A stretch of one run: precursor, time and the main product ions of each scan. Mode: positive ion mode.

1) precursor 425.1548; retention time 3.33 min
218.077 (950)
234.834 (969)
252.112 (1299)
263.109 (950)
331.196 (1124)
338.075 (1725)
352.160 (1124)
366.140 (950)
377.090 (1337)
383.134 (1085)
393.121 (4496)
394.136 (1532)
395.123 (1202)
404.208 (1221)
410.122 (10000)
411.127 (2908)
422.201 (1124)
423.201 (1570)

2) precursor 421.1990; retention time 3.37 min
252.108 (1016)
272.115 (1216)
290.122 (897)
313.138 (897)
328.173 (1370)
346.153 (980)
356.159 (992)
365.159 (1039)
371.174 (897)
376.189 (1807)
377.189 (1216)
401.182 (1357)
403.167 (1216)
406.128 (3684)
407.136 (2161)
410.121 (1311)
418.186 (1287)
419.193 (10000)

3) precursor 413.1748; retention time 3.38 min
263.062 (162)
277.095 (167)
337.122 (202)
366.111 (170)
367.147 (202)
368.115 (337)
369.153 (173)
381.147 (583)
383.151 (305)
385.121 (553)
394.191 (162)
395.128 (337)
396.133 (159)
398.124 (275)
400.138 (1031)
402.143 (154)
411.163 (229)
413.174 (10000)

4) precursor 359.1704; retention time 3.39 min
177.070 (3215)
196.050 (1875)
242.067 (2455)
253.113 (2544)
256.075 (2009)
256.941 (1875)
257.091 (3303)
258.104 (2098)
263.037 (1741)
264.828 (1697)
272.118 (10000)
282.019 (2233)
282.341 (1608)
290.078 (2991)
319.148 (1964)
355.119 (1964)
356.131 (2142)
357.131 (3035)

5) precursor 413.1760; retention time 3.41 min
293.116 (146)
308.137 (138)
337.124 (138)
340.168 (138)
349.131 (140)
358.182 (169)
369.151 (157)
375.143 (157)
376.194 (240)
380.104 (167)
381.151 (578)
382.159 (140)
383.154 (228)
395.127 (327)
400.137 (708)
410.181 (246)
411.193 (153)
413.174 (10000)

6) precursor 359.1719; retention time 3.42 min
177.069 (4243)
218.077 (2209)
244.087 (4243)
253.127 (3198)
257.095 (7324)
272.120 (7324)
273.116 (6045)
278.051 (2500)
280.138 (2209)
284.106 (2559)
290.877 (3140)
301.143 (2441)
313.103 (10000)
328.133 (8315)
329.132 (2966)
343.153 (3547)
346.137 (3313)
357.127 (2209)

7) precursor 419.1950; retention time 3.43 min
318.137 (454)
319.149 (642)
356.162 (408)
359.175 (346)
365.170 (554)
366.168 (319)
371.175 (692)
372.171 (562)
383.177 (973)
387.172 (458)
401.180 (1750)
402.184 (827)
403.184 (442)
406.132 (762)
415.170 (408)
416.168 (973)
417.182 (1284)
419.195 (10000)

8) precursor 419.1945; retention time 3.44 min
259.109 (465)
298.125 (512)
317.140 (440)
319.146 (605)
341.145 (402)
359.160 (377)
365.170 (491)
371.172 (935)
372.169 (1003)
383.176 (812)
384.175 (461)
387.161 (503)
401.182 (1354)
402.186 (973)
406.129 (660)
416.173 (1484)
417.177 (1019)
419.195 (10000)

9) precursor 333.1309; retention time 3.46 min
230.072 (1141)
233.108 (988)
234.075 (1544)
244.079 (1182)
245.092 (1614)
247.074 (1057)
258.071 (1558)
259.075 (1989)
272.082 (2546)
273.089 (9556)
274.090 (2559)
275.096 (1433)
276.888 (1321)
288.110 (10000)
289.124 (1447)
294.889 (1085)
305.132 (1043)
331.187 (1057)

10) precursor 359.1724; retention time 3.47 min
177.070 (2494)
214.935 (1609)
226.873 (1849)
234.871 (1903)
242.072 (1743)
253.123 (2037)
257.094 (1689)
270.086 (3379)
272.117 (3486)
273.121 (1957)
284.104 (4397)
285.110 (3459)
313.105 (10000)
314.117 (2172)
328.130 (8633)
343.151 (9170)
346.137 (5898)
347.143 (1823)

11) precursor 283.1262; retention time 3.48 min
172.975 (2258)
181.032 (2064)
200.864 (2129)
203.129 (3096)
206.853 (2388)
213.070 (2129)
214.907 (2581)
219.045 (3872)
235.076 (4194)
240.058 (2129)
242.884 (2258)
245.064 (2451)
251.068 (2388)
253.079 (7676)
256.104 (2644)
264.186 (2064)
271.091 (10000)
279.893 (2258)

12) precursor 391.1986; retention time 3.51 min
177.066 (9858)
258.097 (5288)
260.120 (4189)
261.124 (3572)
272.116 (3713)
287.107 (4429)
288.121 (3667)
288.999 (3857)
298.135 (3953)
304.109 (3809)
308.112 (3999)
326.126 (4714)
330.156 (3857)
341.144 (6333)
356.165 (3523)
373.197 (8906)
374.180 (10000)
391.194 (8237)

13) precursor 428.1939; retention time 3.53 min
330.165 (743)
348.165 (1990)
349.167 (1398)
366.171 (3525)
367.158 (1436)
369.170 (793)
370.168 (781)
380.137 (894)
392.186 (818)
398.150 (1171)
410.130 (1537)
411.129 (1234)
413.175 (3589)
414.176 (1260)
415.176 (1046)
425.151 (4143)
426.175 (2732)
428.197 (10000)

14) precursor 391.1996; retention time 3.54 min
256.091 (4455)
259.105 (4838)
276.142 (4023)
287.099 (7553)
288.109 (4075)
289.107 (5598)
298.127 (4838)
300.110 (5489)
305.106 (5545)
313.146 (5489)
316.136 (3477)
323.136 (4350)
325.142 (4838)
356.179 (4241)
357.169 (3914)
373.192 (9782)
374.184 (10000)
375.185 (5598)

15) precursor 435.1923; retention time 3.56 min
262.134 (1021)
293.139 (1874)
300.098 (1085)
328.173 (1215)
331.155 (1047)
338.161 (1356)
358.165 (2571)
359.160 (3062)
372.165 (1033)
373.197 (1925)
374.166 (1628)
415.160 (1615)
418.211 (1770)
419.207 (1150)
420.154 (1098)
432.173 (2429)
433.178 (3953)
435.192 (10000)

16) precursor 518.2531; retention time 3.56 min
209.004 (1483)
234.068 (1692)
259.107 (1840)
276.111 (1692)
278.132 (1603)
286.027 (1603)
288.109 (1899)
290.121 (1572)
293.150 (1483)
315.130 (1454)
324.123 (1543)
360.065 (1692)
387.297 (1483)
456.173 (2344)
488.001 (1454)
515.234 (10000)
516.227 (4719)
518.251 (7358)

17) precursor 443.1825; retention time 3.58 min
222.097 (557)
250.079 (485)
337.122 (503)
351.132 (521)
377.159 (485)
379.130 (637)
381.150 (2155)
382.160 (637)
383.162 (862)
392.218 (575)
406.186 (583)
413.169 (1293)
423.188 (592)
425.161 (565)
426.156 (1697)
427.162 (682)
441.180 (3987)
443.183 (10000)

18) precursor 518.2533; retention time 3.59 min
222.106 (1714)
236.110 (1857)
260.108 (2428)
273.091 (2749)
278.124 (1964)
279.104 (1929)
284.061 (2000)
292.136 (2107)
308.133 (1786)
335.199 (1786)
350.127 (1857)
376.198 (2072)
436.216 (2036)
472.189 (2428)
504.136 (1750)
515.233 (10000)
516.230 (6641)
518.254 (4536)

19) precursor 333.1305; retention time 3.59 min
237.034 (906)
257.087 (6064)
258.086 (1847)
258.876 (1272)
271.101 (1237)
272.103 (1881)
274.080 (1899)
287.125 (2474)
288.110 (1097)
289.119 (801)
302.165 (1185)
303.084 (3188)
304.082 (1951)
310.197 (801)
318.107 (7510)
319.119 (2961)
331.165 (1097)
333.128 (10000)

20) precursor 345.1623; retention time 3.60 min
271.100 (386)
290.044 (395)
296.065 (537)
297.110 (1671)
300.107 (571)
311.121 (537)
313.106 (1016)
314.103 (722)
315.123 (5342)
316.120 (1403)
317.132 (562)
327.126 (445)
328.120 (756)
330.143 (10000)
331.145 (2822)
332.157 (731)
343.158 (739)
345.164 (6245)

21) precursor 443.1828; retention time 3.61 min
177.074 (1216)
237.080 (475)
294.090 (533)
319.119 (634)
329.104 (558)
337.127 (583)
352.157 (608)
381.145 (3142)
382.153 (792)
383.166 (625)
385.157 (467)
387.186 (500)
396.075 (467)
413.173 (1758)
426.151 (1142)
440.205 (967)
441.180 (3374)
443.185 (10000)

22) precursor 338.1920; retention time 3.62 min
179.005 (766)
182.075 (704)
196.074 (781)
213.107 (704)
251.143 (919)
258.870 (2220)
261.110 (704)
266.161 (873)
276.152 (720)
276.877 (1470)
278.157 (888)
292.151 (919)
294.888 (3000)
310.198 (7227)
311.201 (2742)
312.903 (903)
321.165 (903)
338.192 (10000)

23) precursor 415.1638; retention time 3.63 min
260.140 (2534)
280.000 (525)
295.052 (679)
301.108 (615)
302.154 (652)
313.062 (552)
325.137 (1041)
326.132 (860)
331.063 (660)
340.156 (660)
354.140 (552)
400.134 (896)
401.181 (787)
402.156 (1086)
412.189 (760)
413.169 (923)
413.223 (1267)
415.165 (10000)

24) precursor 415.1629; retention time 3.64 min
200.115 (529)
249.122 (662)
260.142 (1582)
282.150 (708)
288.107 (463)
298.132 (662)
300.103 (662)
325.142 (649)
328.103 (516)
340.155 (701)
341.143 (562)
354.134 (483)
383.141 (708)
398.129 (642)
400.139 (741)
412.185 (840)
413.238 (1793)
415.165 (10000)

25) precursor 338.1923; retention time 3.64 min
196.084 (1091)
209.090 (1220)
212.103 (1146)
220.091 (887)
224.109 (980)
246.096 (961)
258.876 (1866)
274.133 (887)
276.148 (1091)
276.870 (1646)
277.877 (924)
293.177 (906)
294.886 (2274)
310.198 (10000)
311.198 (2681)
312.888 (1294)
319.118 (924)
338.192 (8706)

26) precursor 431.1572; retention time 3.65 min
264.106 (2190)
287.085 (2715)
300.085 (2252)
301.111 (2695)
305.106 (3220)
307.117 (2295)
316.104 (6421)
335.110 (2358)
338.117 (2379)
340.109 (4275)
342.145 (2927)
355.120 (2737)
370.146 (3875)
373.130 (9644)
387.155 (2421)
388.153 (6401)
429.174 (2610)
431.164 (10000)

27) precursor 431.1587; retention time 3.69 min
273.088 (1116)
305.103 (2170)
316.104 (2661)
318.112 (1444)
327.128 (1389)
328.113 (1226)
333.126 (1968)
340.107 (1218)
341.130 (1108)
343.124 (1787)
345.126 (1140)
355.123 (1389)
370.143 (2732)
373.134 (2544)
385.156 (1428)
388.153 (3013)
413.143 (1991)
431.159 (10000)

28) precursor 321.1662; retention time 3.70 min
182.076 (1782)
206.064 (1105)
208.087 (1266)
218.075 (1266)
219.081 (1409)
220.077 (998)
221.088 (1604)
222.092 (1301)
232.086 (1587)
233.093 (1907)
234.100 (4136)
237.079 (1355)
246.104 (3477)
247.101 (1248)
261.127 (1639)
276.149 (9502)
303.142 (980)
321.167 (10000)

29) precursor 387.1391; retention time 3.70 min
217.023 (1160)
260.115 (1625)
278.123 (1334)
309.109 (1122)
312.098 (7563)
313.099 (2456)
315.085 (1083)
325.131 (1470)
327.117 (4951)
353.148 (1219)
355.112 (10000)
356.124 (1122)
357.143 (1083)
369.144 (1219)
370.133 (2747)
371.138 (1625)
372.152 (1102)
385.187 (8779)

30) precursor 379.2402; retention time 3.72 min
208.093 (1968)
220.084 (1545)
221.089 (3115)
222.106 (2272)
233.101 (1686)
247.108 (1545)
250.134 (5107)
260.124 (1920)
264.148 (1943)
274.131 (2389)
276.146 (4451)
279.147 (1920)
311.183 (2671)
314.162 (2178)
344.202 (10000)
345.198 (1943)
362.215 (5669)
363.214 (5151)

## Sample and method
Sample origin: Cyanobacteria
Acquired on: microTOF LC
Preparation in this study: Crude extracts and 75% and 100% MeOH fractions after C8 chromatography; analysed by LC-MS on a microTOF LC instrument.
Study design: Extracts of freshwater cyanobacteria strains from a culture collection were profiled by LC-MS. Crude extracts and selected fractions (75% and 100% MeOH) after C8 chromatography were analysed. No explicit comparison is designed.
This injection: method: microTOF LC; material: culture extract; setting: freshwater
Project: Freshwater Cyanobacteria Crudes and Fractions University of Hawaii at Manoa
Keywords: Freshwater Cyanobacteria
